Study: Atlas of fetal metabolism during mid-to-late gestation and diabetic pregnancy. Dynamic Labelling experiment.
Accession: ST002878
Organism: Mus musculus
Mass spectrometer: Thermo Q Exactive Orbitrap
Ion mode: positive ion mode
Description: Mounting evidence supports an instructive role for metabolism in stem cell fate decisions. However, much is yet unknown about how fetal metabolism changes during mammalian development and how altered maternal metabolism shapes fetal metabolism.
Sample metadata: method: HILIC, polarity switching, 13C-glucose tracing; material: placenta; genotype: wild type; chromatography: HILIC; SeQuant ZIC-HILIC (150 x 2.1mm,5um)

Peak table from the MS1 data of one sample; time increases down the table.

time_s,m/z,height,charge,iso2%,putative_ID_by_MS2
631,194.0843,1.5e5,-,-,
631,484.1156,1.5e5,1,-,
631,239.1384,1.3e5,1,-,
631,130.0498,1.2e5,-,-,
634,160.0754,7.8e5,1,-,
634,113.1155,1.9e5,-,-,
634,484.9747,1.6e5,1,-,
634,130.0861,1.3e5,1,-,C6H12NO2+
634,556.1364,1.3e5,-,-,
634,245.0763,1.2e5,1,-,C9H13N2O6+
638,189.1595,6.1e6,1,-,
638,250.0503,1.5e5,1,6,
641,234.0765,6.7e5,1,4,C7H17NNaO4S+
645,215.0157,1.3e6,-,-,
645,217.0225,4.3e5,-,-,
645,216.0191,4.2e5,-,-,
645,218.0258,1.4e5,-,-,
648,191.1387,9.0e5,1,-,
654,116.0707,1.2e6,1,-,
654,133.0971,1.1e6,1,3,
654,444.0304,3.3e5,1,4,
654,115.0867,3.2e5,1,3,
654,606.0829,2.1e5,1,19,
658,357.2486,1.2e5,1,-,
664,189.1343,3.6e5,1,-,Targinine; C7H16N4O2 [M+H]+
668,144.1017,1.7e5,1,-,C7H14NO2+
674,161.1282,4.5e6,1,-,N-Methyllysine; C7H16N2O2 [M+H]+
674,118.0863,1.4e6,1,-,C5H12NO2+
674,130.0862,6.5e5,1,-,C6H12NO2+
681,137.0708,1.8e6,1,-,C7H9N2O+
688,257.1796,6.5e5,1,1,
688,253.1662,2.0e5,-,-,
691,251.1596,9.2e5,-,-,
691,252.1629,3.0e5,-,-,
691,254.1695,1.8e5,-,-,
695,171.1126,4.2e5,-,-,C8H15N2O2+
695,523.9966,1.2e5,1,-,
705,84.0812,2.5e5,-,-,
708,246.1807,2.5e6,1,1,C11H24N3O3+
708,325.1597,4.3e5,1,-,
